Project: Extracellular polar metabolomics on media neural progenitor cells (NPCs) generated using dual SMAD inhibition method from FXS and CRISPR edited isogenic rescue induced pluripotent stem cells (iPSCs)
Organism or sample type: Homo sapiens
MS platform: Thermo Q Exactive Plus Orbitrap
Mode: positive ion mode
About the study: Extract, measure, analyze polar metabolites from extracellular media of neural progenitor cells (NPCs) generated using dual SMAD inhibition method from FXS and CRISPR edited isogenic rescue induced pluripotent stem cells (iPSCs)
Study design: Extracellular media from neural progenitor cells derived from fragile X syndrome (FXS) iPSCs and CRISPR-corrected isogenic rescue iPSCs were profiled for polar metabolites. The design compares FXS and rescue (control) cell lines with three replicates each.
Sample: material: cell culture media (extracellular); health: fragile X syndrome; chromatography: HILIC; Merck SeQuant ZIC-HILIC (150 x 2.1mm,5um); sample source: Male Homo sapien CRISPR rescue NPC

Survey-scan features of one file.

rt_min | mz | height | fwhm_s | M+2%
10.58 | 188.176 | 1.4e5 | 32 | -
10.58 | 118.082 | 1.2e5 | 24 | -
10.58 | 105.099 | 1.1e5 | 17 | -
10.61 | 257.005 | 1.2e5 | 30 | -
10.61 | 175.086 | 7.4e4 | 32 | -
10.61 | 278.987 | 7.3e4 | 32 | -
10.61 | 200.139 | 4.9e4 | 27 | -
10.61 | 156.102 | 4.2e4 | 10 | -
10.63 | 105.099 | 9.9e4 | 23 | -
10.63 | 178.097 | 5.2e4 | 13 | -
10.63 | 196.144 | 4.7e4 | 14 | -
10.63 | 145.170 | 3.6e4 | 16 | -
10.66 | 238.176 | 5.6e4 | 22 | -
10.66 | 176.139 | 5.3e4 | 22 | -
10.66 | 239.160 | 4.8e4 | 12 | -
10.66 | 89.060 | 4.4e4 | 40 | -
10.66 | 178.105 | 4.1e4 | 14 | -
10.66 | 181.133 | 3.9e4 | 13 | -
10.68 | 158.129 | 3.3e5 | 19 | -
10.68 | 118.082 | 9.9e4 | 29 | -
10.68 | 180.113 | 8.6e4 | 50 | -
10.68 | 166.064 | 7.7e4 | 105 | -
10.68 | 174.102 | 7.6e4 | 107 | -
10.68 | 182.081 | 6.3e4 | 115 | -
10.68 | 192.138 | 6.2e4 | 24 | -
10.68 | 133.079 | 4.6e4 | 104 | -
10.68 | 214.126 | 4.5e4 | 19 | -
10.68 | 173.201 | 4.1e4 | 30 | -
10.68 | 207.113 | 3.9e4 | 9 | -
10.68 | 221.017 | 3.2e4 | 13 | -
10.70 | 88.074 | 8.5e4 | 40 | -
10.70 | 198.124 | 7.4e4 | 22 | -
10.70 | 312.212 | 7.2e4 | 27 | -
10.70 | 87.044 | 3.7e4 | 32 | -
10.73 | 220.133 | 6.5e4 | 141 | -
10.73 | 215.157 | 5.3e4 | 26 | -
10.73 | 128.143 | 5.1e4 | 36 | -
10.73 | 200.092 | 4.2e4 | 37 | -
10.73 | 209.128 | 3.1e4 | 17 | -
10.75 | 91.055 | 1.3e5 | 65 | -
10.75 | 133.133 | 4.3e4 | 17 | -
10.75 | 123.060 | 3.3e4 | 14 | -
10.78 | 180.087 | 8.5e4 | 36 | -
10.78 | 240.109 | 7.3e4 | 35 | -
10.78 | 613.158 | 7.2e4 | 14 | -
10.78 | 127.050 | 5.0e4 | 19 | -
10.78 | 131.053 | 4.0e4 | 16 | -
10.78 | 358.233 | 3.8e4 | 13 | -
10.78 | 248.113 | 3.5e4 | 19 | -
10.80 | 142.938 | 2.2e5 | 23 | -
10.80 | 195.106 | 2.1e5 | 22 | -
10.80 | 428.275 | 1.6e5 | 30 | -
10.80 | 212.084 | 8.7e4 | 16 | -
10.80 | 140.070 | 6.8e4 | 10 | -
10.80 | 197.092 | 5.4e4 | 107 | -
10.80 | 74.099 | 5.0e4 | 30 | -
10.80 | 177.095 | 4.7e4 | 19 | -
10.82 | 118.091 | 9.4e4 | 24 | -
10.82 | 198.079 | 6.2e4 | 69 | -
10.82 | 215.102 | 4.9e4 | 17 | -
10.82 | 236.985 | 4.3e4 | 14 | -
10.85 | 166.014 | 7.4e4 | 14 | -
10.85 | 263.081 | 4.4e4 | 9 | -
10.87 | 194.085 | 2.5e5 | 46 | -
10.87 | 118.082 | 1.2e5 | 26 | -
10.87 | 292.942 | 9.4e4 | 13 | -
10.87 | 204.123 | 9.1e4 | 22 | -
10.87 | 204.087 | 6.4e4 | 157 | -
10.87 | 276.964 | 6.1e4 | 14 | -
10.87 | 313.175 | 5.4e4 | 26 | -
10.87 | 163.115 | 4.1e4 | 17 | -
10.87 | 290.072 | 4.0e4 | 6 | -
10.87 | 212.109 | 3.3e4 | 7 | -
10.90 | 214.098 | 9.6e4 | 17 | -
10.90 | 220.916 | 8.8e4 | 14 | -
10.90 | 215.094 | 5.1e4 | 16 | -
10.90 | 164.070 | 4.2e4 | 23 | -
10.90 | 172.133 | 2.9e4 | 14 | -
10.92 | 124.059 | 4.3e5 | 288 | -
10.92 | 118.091 | 9.6e4 | 20 | -
10.92 | 212.105 | 8.3e4 | 16 | -
10.92 | 213.094 | 6.3e4 | 20 | -
10.92 | 212.104 | 5.6e4 | 13 | -
10.92 | 285.963 | 5.6e4 | 13 | -
10.92 | 123.051 | 4.7e4 | 16 | -
10.92 | 123.060 | 4.6e4 | 12 | -
10.92 | 221.007 | 4.3e4 | 17 | -
10.92 | 207.017 | 4.2e4 | 7 | -
10.92 | 234.185 | 3.2e4 | 14 | -
10.94 | 202.997 | 1.6e5 | 20 | -
10.94 | 218.974 | 1.3e5 | 24 | -
10.94 | 212.085 | 7.6e4 | 17 | -
10.94 | 115.050 | 4.1e4 | 14 | -
10.97 | 284.196 | 2.4e5 | 20 | -
10.97 | 222.116 | 1.5e5 | 19 | -
10.97 | 260.001 | 1.1e5 | 20 | -
10.97 | 262.887 | 1.0e5 | 19 | -
10.97 | 244.023 | 8.3e4 | 20 | -
10.97 | 297.897 | 7.4e4 | 16 | -
10.97 | 429.278 | 4.3e4 | 13 | -
10.99 | 417.376 | 6.5e4 | 147 | -
10.99 | 240.956 | 6.4e4 | 12 | -
10.99 | 198.112 | 3.2e4 | 10 | -
11.02 | 164.128 | 1.5e5 | 29 | -
11.02 | 224.979 | 9.2e4 | 10 | -
11.02 | 122.086 | 4.6e4 | 40 | -
11.02 | 270.109 | 4.5e4 | 23 | -
11.02 | 133.101 | 4.3e4 | 9 | -
11.02 | 210.133 | 4.0e4 | 26 | -
11.02 | 116.144 | 3.5e4 | 22 | -
11.02 | 122.060 | 3.4e4 | 29 | -
11.04 | 164.920 | 1.4e5 | 12 | -
11.04 | 202.107 | 5.0e4 | 37 | -
11.04 | 128.082 | 4.1e4 | 13 | -
11.06 | 213.123 | 3.5e5 | 69 | -
11.06 | 250.093 | 2.2e5 | 79 | -
11.06 | 188.176 | 8.3e4 | 17 | -
11.06 | 147.092 | 6.7e4 | 32 | -
11.06 | 142.106 | 6.0e4 | 134 | -
11.06 | 152.082 | 5.1e4 | 59 | -
11.06 | 266.109 | 3.7e4 | 14 | -
11.06 | 228.134 | 3.3e4 | 9 | -
11.09 | 177.102 | 4.8e5 | 94 | -
11.09 | 203.175 | 4.8e5 | 71 | -
11.09 | 207.017 | 4.3e4 | 22 | -
11.09 | 178.097 | 4.0e4 | 16 | -
11.09 | 149.107 | 3.9e4 | 30 | -
11.11 | 251.096 | 1.3e5 | 25 | -
11.11 | 91.055 | 1.2e5 | 35 | -
11.11 | 118.082 | 1.1e5 | 40 | -
11.11 | 176.139 | 6.4e4 | 77 | -
11.11 | 142.050 | 4.7e4 | 105 | -
11.11 | 117.066 | 4.3e4 | 39 | -
11.11 | 215.139 | 3.4e4 | 9 | -
11.14 | 140.070 | 5.9e4 | 7 | -
11.14 | 148.108 | 5.1e4 | 72 | -
11.14 | 157.028 | 4.1e4 | 33 | -
11.16 | 220.925 | 6.8e4 | 88 | -
11.16 | 90.080 | 4.5e4 | 94 | -
11.16 | 178.035 | 3.2e4 | 9 | -
11.18 | 118.091 | 9.2e4 | 27 | -
11.18 | 143.048 | 3.9e4 | 13 | -
11.21 | 248.196 | 7.2e4 | 152 | -
11.21 | 179.081 | 5.2e4 | 122 | -
11.21 | 236.139 | 4.3e4 | 10 | -
11.21 | 71.069 | 4.1e4 | 26 | -
11.23 | 115.095 | 4.9e4 | 30 | -
11.23 | 204.123 | 4.1e4 | 17 | -
11.23 | 225.144 | 3.9e4 | 17 | -
11.23 | 192.098 | 3.2e4 | 10 | -
11.26 | 189.160 | 3.6e5 | 23 | -
11.26 | 105.110 | 7.1e4 | 33 | -
11.26 | 142.134 | 6.7e4 | 77 | -
11.26 | 178.105 | 6.3e4 | 25 | -
11.26 | 204.179 | 5.7e4 | 65 | -
11.26 | 97.040 | 5.3e4 | 115 | -
11.26 | 218.936 | 4.9e4 | 74 | -
11.26 | 162.929 | 3.7e4 | 12 | -
11.26 | 150.055 | 3.4e4 | 10 | -
11.28 | 118.091 | 8.4e4 | 23 | -
11.28 | 74.099 | 5.0e4 | 6 | -
11.28 | 126.128 | 4.1e4 | 16 | -
11.28 | 179.139 | 4.1e4 | 16 | -
11.28 | 122.060 | 3.4e4 | 23 | -
11.30 | 96.958 | 6.4e4 | 81 | -
11.30 | 133.134 | 3.9e4 | 12 | -
11.30 | 161.071 | 3.7e4 | 16 | -
11.30 | 173.201 | 3.5e4 | 17 | -
11.33 | 304.186 | 5.3e4 | 82 | -
11.33 | 156.102 | 4.2e4 | 35 | -
11.33 | 221.074 | 3.3e4 | 14 | -
11.35 | 259.950 | 6.6e4 | 69 | -
11.35 | 197.008 | 5.6e4 | 75 | -
11.35 | 155.982 | 5.4e4 | 25 | -
11.35 | 101.060 | 5.1e4 | 69 | -
11.38 | 192.138 | 6.1e4 | 26 | -
11.38 | 87.056 | 5.6e4 | 121 | -
11.38 | 201.160 | 3.3e4 | 10 | -
11.38 | 178.035 | 3.2e4 | 7 | -
11.40 | 180.044 | 5.9e4 | 91 | -
11.40 | 117.139 | 5.1e4 | 79 | -
11.40 | 213.171 | 4.1e4 | 67 | -
11.43 | 150.077 | 1.5e5 | 147 | -
11.43 | 91.095 | 6.7e4 | 78 | -
11.43 | 400.244 | 3.9e4 | 14 | -
11.45 | 133.097 | 4.3e5 | 25 | -
11.45 | 118.083 | 1.1e5 | 14 | -
11.45 | 123.051 | 5.0e4 | 100 | -
11.45 | 128.143 | 3.9e4 | 36 | -
11.45 | 140.021 | 3.4e4 | 7 | -
11.47 | 140.070 | 6.5e4 | 39 | -
11.47 | 128.090 | 6.0e4 | 103 | -
11.47 | 383.217 | 4.9e4 | 71 | -
11.47 | 167.093 | 3.5e4 | 9 | -
11.47 | 153.121 | 3.2e4 | 6 | -
11.50 | 124.112 | 4.3e4 | 25 | -
11.50 | 142.948 | 4.1e4 | 65 | -
11.50 | 210.133 | 3.3e4 | 10 | -
11.52 | 118.091 | 8.1e4 | 19 | -
11.52 | 188.092 | 5.8e4 | 73 | -
